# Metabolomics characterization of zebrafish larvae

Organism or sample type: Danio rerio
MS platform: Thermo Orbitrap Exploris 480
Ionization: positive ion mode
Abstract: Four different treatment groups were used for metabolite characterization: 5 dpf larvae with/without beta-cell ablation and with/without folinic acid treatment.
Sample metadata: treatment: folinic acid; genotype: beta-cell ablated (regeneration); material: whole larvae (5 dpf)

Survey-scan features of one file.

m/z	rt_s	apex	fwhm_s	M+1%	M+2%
201.066	400	7.2e4	4	-	-
158.084	401	4.9e5	7	-	-
475.180	401	2.0e5	6	26	-
314.207	401	1.9e5	8	28	-
359.125	401	1.4e5	26	-	-
176.011	401	1.1e5	3	-	-
409.186	401	1.0e5	5	-	-
346.055	401	9.0e4	9	-	-
243.053	401	8.9e4	5	-	-
167.083	401	1.2e5	3	-	-
194.067	401	7.6e4	7	-	-
497.163	402	5.6e5	5	19	-
220.083	402	4.2e5	7	-	-
194.118	402	2.0e5	26	-	-
307.144	402	2.0e5	5	29	-
228.098	402	1.5e5	7	-	-
403.173	402	1.0e5	5	-	-
227.079	402	1.0e5	6	-	-
261.072	402	7.6e4	9	-	-
190.077	402	7.2e4	8	-	-
239.090	403	3.1e5	7	-	-
86.096	403	3.0e5	3	-	-
95.115	403	2.0e5	20	-	-
262.119	403	1.7e5	5	-	-
89.620	403	1.5e5	9	-	-
716.206	403	1.3e5	5	-	-
430.162	403	1.2e5	10	-	-
248.077	403	9.9e4	5	-	-
388.135	403	9.6e4	4	-	-
175.110	403	8.2e4	6	-	-
176.113	403	5.0e5	7	-	-
178.134	403	3.2e5	5	-	-
131.049	403	1.7e5	6	-	-
89.107	403	1.4e5	33	-	-
274.176	403	1.3e5	6	-	-
190.086	403	1.1e5	7	-	-
107.049	403	1.0e5	6	-	-
161.129	403	7.3e4	11	-	-
149.060	404	4.0e5	7	10	-
252.073	404	3.6e5	7	12	-
239.114	404	2.4e5	5	-	-
103.054	404	1.7e5	6	-	-
379.149	404	1.6e5	6	-	-
257.259	404	9.6e4	23	-	-
441.136	404	9.5e4	5	-	-
181.060	404	8.6e4	7	-	-
519.220	405	4.9e5	5	27	-
330.202	405	3.1e5	12	20	-
167.083	405	1.8e5	6	-	-
541.202	405	1.2e5	5	29	-
196.047	405	8.4e4	14	-	-
503.161	405	7.2e4	3	-	-
360.213	405	7.1e4	5	-	-
278.096	405	5.2e5	5	-	-
224.092	405	2.3e5	7	10	-
504.171	405	2.0e5	4	-	-
294.070	405	1.8e5	5	-	-
168.090	405	1.7e5	8	-	-
274.055	405	1.3e5	5	-	-
210.050	405	1.2e5	7	-	-
439.169	405	1.1e5	5	-	-
408.180	405	1.1e5	10	-	-
260.039	405	1.1e5	5	-	-
369.112	405	9.2e4	6	-	-
301.096	405	8.9e4	7	-	-
264.054	405	8.8e4	7	-	-
484.229	405	7.5e4	3	-	-
237.090	405	7.4e4	5	-	-
266.075	406	6.7e5	5	11	-
136.087	406	6.3e5	5	-	-
256.090	406	6.2e5	12	16	5
204.044	406	4.4e5	6	6	-
112.051	406	3.9e5	6	-	-
282.049	406	2.3e5	5	-	-
77.091	406	1.9e5	21	-	-
499.200	406	1.6e5	4	-	-
277.093	406	1.1e5	4	-	-
487.178	406	9.6e4	4	-	-
259.086	407	2.4e5	7	-	-
255.111	407	2.3e5	5	-	-
176.139	407	1.0e5	5	-	-
352.185	407	9.8e4	9	-	-
450.245	407	7.5e4	5	-	-
297.102	407	4.7e5	6	11	-
119.055	407	2.6e5	5	-	-
342.170	407	2.1e5	5	20	-
276.181	407	2.0e5	6	-	-
175.119	407	2.0e5	11	-	-
335.128	407	1.7e5	5	-	-
314.167	407	1.1e5	4	-	-
92.110	407	9.5e4	4	-	-
318.106	407	8.9e4	4	-	-
405.123	407	8.6e4	5	-	-
251.137	407	8.2e4	7	-	-
173.128	407	7.4e4	6	-	-
257.075	408	7.2e5	5	9	-
139.119	408	6.4e5	13	-	-
273.048	408	4.2e5	4	-	-
133.099	408	3.3e5	4	-	-
255.119	408	2.3e5	7	16	12
366.187	408	1.6e5	5	-	-
296.124	408	1.3e5	5	-	-
116.071	408	1.3e5	17	-	-
267.095	408	9.6e4	3	-	-
345.187	408	9.2e4	5	-	-
528.397	408	7.2e4	6	-	-
488.309	408	7.1e4	5	55	-
132.094	409	2.2e5	7	-	-
416.261	409	1.2e5	4	36	-
326.192	409	1.0e5	5	-	-
256.104	409	3.7e5	6	-	-
270.120	409	3.3e5	7	-	-
126.066	409	2.9e5	5	-	-
211.069	409	1.8e5	4	-	-
122.081	409	1.2e5	25	-	-
239.103	409	9.8e4	5	-	-
359.229	409	7.9e4	8	-	-
176.066	409	7.6e4	7	-	-
87.044	410	3.1e5	3	-	-
369.123	410	2.8e5	5	19	-
82.053	410	2.3e5	13	-	-
189.087	410	2.0e5	5	-	-
272.099	410	2.0e5	9	-	-
453.194	410	9.3e4	7	-	-
162.076	411	7.4e4	8	-	-
284.233	411	4.4e5	9	21	-
450.106	411	2.0e5	5	26	-
233.150	411	1.2e5	12	-	-
290.135	411	1.1e5	7	-	-
275.160	412	4.1e5	5	9	-
219.134	412	2.7e5	8	-	-
241.082	412	2.0e5	6	-	-
142.620	412	1.9e5	7	-	-
347.117	412	1.6e5	5	-	-
124.024	412	1.2e5	34	-	-
379.104	412	1.2e5	7	-	-
169.036	412	1.1e5	5	-	-
292.053	412	1.0e5	5	-	-
242.075	412	9.3e4	8	-	-
180.102	412	7.2e4	8	-	-
133.061	413	6.0e5	5	-	-
202.180	413	5.0e5	6	14	-
149.080	413	5.0e5	5	-	-
280.090	413	3.2e5	5	-	-
286.086	413	1.0e5	3	-	-
147.114	413	9.5e4	5	-	-
277.097	413	8.3e4	5	-	-
389.203	413	3.9e5	5	18	-
288.112	413	2.1e5	5	-	-
260.161	413	1.5e5	6	-	-
413.142	413	1.4e5	5	24	-
186.112	413	1.3e5	7	-	-
228.129	413	8.3e4	4	-	-
294.101	413	7.6e4	5	-	-
189.123	414	6.6e5	7	-	-
203.139	414	5.5e5	8	10	-
306.081	414	4.7e5	6	13	-
132.096	414	3.5e5	9	-	-
311.098	414	3.2e5	6	-	-
158.012	414	2.0e5	51	-	-
130.086	414	1.4e5	5	-	-
322.055	414	1.4e5	5	-	-
374.229	414	1.3e5	11	25	-
477.238	414	1.2e5	4	-	-
199.999	414	1.1e5	50	-	-
175.071	414	1.1e5	5	-	-
327.072	414	9.5e4	3	-	-
172.097	414	9.4e4	5	-	-
371.084	414	9.3e4	13	-	-
158.118	414	8.5e4	12	-	-
140.037	414	7.7e4	4	-	-
188.054	415	6.5e5	4	-	-
475.276	415	3.1e5	5	24	-
224.092	415	2.2e5	6	-	-
183.062	415	1.9e5	49	-	-
317.230	415	1.6e5	14	-	-
199.144	415	1.1e5	7	-	-
342.170	415	1.1e5	4	-	-
357.114	415	9.5e4	3	-	-
151.075	415	8.6e4	4	-	-
176.074	415	8.2e4	6	-	-
335.132	416	6.2e5	6	-	-
204.028	416	1.3e5	4	-	-
307.177	416	1.1e5	5	-	-
461.261	416	1.1e5	4	-	-
94.045	416	9.7e4	12	-	-
92.110	416	8.9e4	8	-	-
330.141	416	7.9e4	4	-	-
177.078	416	6.5e5	6	-	-
164.057	416	5.7e5	7	9	-
110.071	416	5.4e5	3	-	-
140.002	416	5.2e5	49	-	-
224.126	416	1.0e5	3	-	-
168.102	416	9.4e4	4	-	-
175.062	416	8.4e4	7	-	-
230.139	416	8.1e4	5	-	-
199.059	416	7.7e4	5	-	-
431.250	417	7.2e5	6	21	-
242.051	417	1.8e5	6	-	-
385.183	417	1.7e5	5	-	-
158.129	417	1.5e5	12	-	-
351.152	417	1.4e5	5	-	-
101.115	417	1.4e5	5	-	-
498.243	417	1.3e5	5	-	-
316.162	417	1.2e5	3	-	-
167.069	417	1.2e5	4	-	-
503.192	417	9.3e4	5	-	-
538.251	417	8.6e4	5	-	-
83.086	417	7.8e4	3	-	-
82.053	418	3.4e5	11	-	-
256.141	418	3.1e5	3	-	-
574.288	418	2.8e5	6	-	-
417.152	418	2.2e5	4	-	-
363.153	418	1.4e5	5	-	-
334.128	418	1.1e5	7	-	-
385.135	418	9.2e4	5	-	-
148.043	418	2.8e5	4	-	-
95.061	418	1.3e5	5	-	-
83.060	418	8.5e4	5	-	-
276.071	419	5.9e5	7	-	-
280.078	419	3.4e5	5	-	-
417.136	419	2.1e5	5	-	-
216.081	419	2.0e5	5	-	-
260.076	419	1.8e5	5	-	-
179.064	419	1.6e5	21	-	-
433.115	419	1.0e5	4	-	-
118.080	420	6.9e5	3	-	-
278.065	420	4.9e5	4	-	-
221.073	420	4.3e5	5	-	-
437.189	420	3.5e5	4	-	-
210.062	420	3.4e5	6	-	-
241.106	420	2.6e5	5	-	-
296.056	420	2.5e5	4	-	-
194.067	420	2.4e5	7	-	-
244.093	420	2.3e5	5	-	-
142.035	420	1.9e5	49	-	-
501.194	420	1.9e5	3	-	-
222.098	420	1.5e5	5	-	-
118.076	420	1.4e5	8	-	-
292.045	420	1.4e5	7	-	-
102.055	420	1.3e5	7	-	-
439.118	420	1.1e5	5	-	-
242.186	420	1.1e5	7	-	-
378.136	420	9.5e4	9	-	-
156.072	420	5.7e5	7	-	-
208.047	420	5.1e5	5	-	-
196.083	420	2.4e5	5	-	-
151.058	420	2.1e5	7	-	-
253.078	420	1.1e5	3	-	-
335.218	420	7.9e4	3	-	-
247.058	421	4.9e5	4	-	-
116.107	421	3.4e5	5	-	-
118.078	421	2.5e5	5	-	-
403.140	421	1.3e5	4	-	-
199.001	421	1.3e5	41	-	-
232.049	421	1.3e5	4	-	-
424.121	421	1.2e5	3	-	-
119.084	422	5.4e5	5	-	-
233.186	422	5.1e5	3	-	-
216.055	422	1.5e5	5	-	-
287.061	422	1.4e5	5	-	-
379.170	422	1.3e5	4	-	-
200.077	422	1.1e5	6	-	-
200.023	422	1.1e5	6	-	-
407.118	422	9.9e4	13	-	-
158.040	422	8.4e4	5	-	-
236.163	422	4.4e5	5	-	-
450.133	422	2.0e5	5	-	-
414.140	422	1.6e5	4	-	-
249.181	422	1.4e5	5	-	-
176.092	422	1.3e5	5	-	-
169.093	422	1.1e5	3	-	-
273.121	423	3.4e5	5	-	-
90.091	423	8.4e4	54	-	-
344.182	424	1.8e5	18	-	-
82.048	424	9.5e4	9	-	-
261.181	424	5.9e5	5	-	-
295.129	424	5.0e5	7	-	-
162.076	424	3.2e5	7	-	-
153.055	424	2.9e5	5	-	-
235.145	424	1.5e5	5	-	-
300.108	424	1.4e5	7	-	-
177.055	424	8.2e4	8	-	-
149.060	425	3.7e5	7	-	-
352.103	425	1.9e5	8	-	-
329.182	425	1.4e5	3	-	-
472.338	425	8.7e4	5	-	-
435.162	425	8.2e4	3	-	-
296.084	426	3.0e5	5	-	-
457.266	426	9.0e4	10	-	-
261.055	426	8.0e4	4	-	-
280.049	426	2.0e5	5	-	-
565.203	426	1.6e5	3	-	-
566.200	426	1.4e5	3	-	-
406.111	426	1.2e5	4	-	-
183.079	427	7.4e5	5	-	-
361.139	427	5.0e5	4	-	-
198.072	427	3.6e5	4	-	-
198.106	427	2.1e5	5	-	-
264.072	427	2.1e5	6	-	-
223.108	427	1.7e5	6	-	-
401.102	427	1.4e5	5	-	-
121.065	427	1.2e5	7	-	-
159.113	427	9.8e4	31	-	-
202.073	427	8.3e4	7	-	-
111.092	427	7.5e4	11	-	-
192.108	428	4.9e5	5	-	-
150.112	428	4.5e5	4	-	-
839.186	428	3.8e5	5	-	-
523.049	428	2.0e5	5	-	-
398.034	428	2.0e5	5	-	-
286.107	428	1.9e5	7	-	-
206.081	428	1.8e5	5	-	-
107.049	428	1.8e5	7	-	-
838.184	428	1.7e5	5	-	-
91.054	428	1.7e5	6	-	-
512.308	428	1.6e5	11	-	-
193.072	428	1.4e5	7	-	-
360.213	428	1.3e5	8	-	-
329.065	428	1.2e5	5	-	-
359.124	428	1.2e5	7	-	-
77.038	428	7.8e4	5	-	-
334.140	428	3.3e5	5	-	-
332.182	428	2.0e5	7	-	-
82.052	428	2.0e5	4	-	-
200.197	428	1.5e5	7	-	-
305.098	428	1.2e5	5	-	-
413.998	428	1.1e5	3	-	-
95.049	428	1.0e5	6	-	-
398.019	428	9.9e4	5	-	-
120.057	428	9.3e4	6	-	-
95.115	428	8.7e4	5	-	-
133.905	428	7.4e4	5	-	-
143.048	429	7.4e5	5	-	-
682.140	429	4.4e5	3	-	-
148.004	429	4.2e5	5	-	-
174.113	429	2.9e5	4	-	-
807.154	429	2.2e5	3	-	-
217.118	429	1.5e5	5	-	-
253.118	429	1.1e5	8	-	-
89.107	429	8.4e4	8	-	-
321.202	429	7.7e4	4	-	-
246.022	429	7.5e4	4	-	-
108.011	429	7.2e4	3	-	-
158.154	430	1.9e5	5	-	-
387.036	430	1.7e5	3	-	-
335.092	430	9.8e4	9	-	-
82.048	430	7.6e4	5	-	-
131.069	430	7.3e4	11	-	-
249.115	430	5.0e5	5	-	-
281.113	430	4.9e5	6	-	-
116.070	430	4.9e5	2	-	-
795.169	430	4.5e5	5	-	-
239.106	430	3.3e5	5	-	-
552.106	430	2.0e5	3	-	-
773.076	430	2.0e5	4	-	-
564.230	430	1.8e5	3	45	-
253.033	430	1.7e5	3	-	-
205.071	430	1.7e5	6	-	-
562.251	430	1.5e5	4	-	-
501.066	430	1.5e5	3	-	-
794.167	430	1.5e5	5	-	-
243.134	430	1.5e5	5	-	-
488.272	430	1.3e5	3	-	-
376.051	430	1.2e5	3	-	-
798.171	430	1.2e5	5	-	-
277.103	430	1.1e5	3	-	-
127.022	430	1.0e5	4	-	-
786.166	430	9.4e4	3	-	-
479.214	430	8.4e4	4	-	-
408.177	430	7.4e4	10	-	-
260.161	431	3.7e5	7	20	-
378.134	431	3.6e5	4	-	-
555.824	431	3.4e5	3	79	-
358.136	431	3.1e5	4	-	-
273.145	431	2.9e5	4	-	-
167.048	431	2.8e5	10	-	-
176.055	431	2.8e5	4	-	-
122.093	431	2.4e5	5	-	-
74.096	431	2.4e5	127	-	-
302.211	431	1.4e5	10	-	-
233.077	431	1.2e5	2	-	-
85.029	431	1.2e5	5	-	-
259.093	431	1.1e5	3	-	-
822.229	431	1.1e5	3	-	-
163.978	431	9.1e4	4	-	-
201.123	431	8.5e4	7	-	-
288.065	431	7.8e4	4	-	-
184.125	431	7.7e4	5	-	-
257.056	431	7.3e4	5	-	-
288.075	432	5.3e5	7	-	-
319.100	432	4.6e5	3	-	-
118.082	432	3.2e5	2	-	-
206.066	432	2.6e5	5	-	-
301.089	432	2.4e5	4	-	-
205.120	432	2.3e5	5	-	-
279.157	432	2.1e5	5	-	-
156.032	432	2.0e5	4	-	-
76.088	432	1.9e5	5	-	-
391.158	432	1.6e5	3	-	-
